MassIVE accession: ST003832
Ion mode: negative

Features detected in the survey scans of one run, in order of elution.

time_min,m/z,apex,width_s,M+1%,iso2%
9.97,381.084,4.9e4,13,-,-
9.99,435.079,2.8e5,16,-,-
10.00,112.988,5.1e5,6,-,-
10.00,96.009,1.1e5,24,-,-
10.00,82.030,7.8e4,35,-,-
10.00,343.021,7.2e4,8,-,-
10.00,142.015,6.4e4,15,-,-
10.00,706.140,6.0e4,6,-,-
10.00,128.980,5.7e4,7,-,-
10.00,137.025,5.7e4,10,-,-
10.00,122.025,5.3e4,19,-,-
10.00,127.040,5.0e4,12,-,-
10.00,244.986,4.8e4,6,-,-
10.02,410.059,2.0e5,10,-,-
10.02,154.015,7.7e4,6,-,-
10.02,477.070,7.6e4,18,-,-
10.02,208.986,6.5e4,12,-,-
10.02,200.020,6.1e4,7,-,-
10.02,90.028,6.0e4,10,-,-
10.02,230.986,5.6e4,10,-,-
10.02,527.106,5.3e4,13,-,-
10.04,363.036,3.9e5,16,-,-
10.04,116.983,2.4e5,31,-,-
10.04,461.075,1.4e5,27,-,-
10.04,495.080,1.2e5,17,28,-
10.04,471.026,9.6e4,16,24,-
10.04,205.036,9.4e4,12,-,-
10.04,170.058,8.8e4,15,-,-
10.04,385.089,7.6e4,28,-,-
10.04,237.125,7.4e4,25,-,-
10.04,588.096,6.8e4,4,-,-
10.04,201.041,6.5e4,7,-,-
10.04,369.021,6.2e4,8,-,-
10.04,378.086,5.6e4,7,-,-
10.04,229.012,5.0e4,7,-,-
10.07,234.026,6.7e5,13,11,-
10.07,71.014,5.9e5,4,-,-
10.07,175.088,4.1e5,12,-,-
10.07,389.034,1.5e5,21,-,-
10.07,334.047,1.5e5,21,-,-
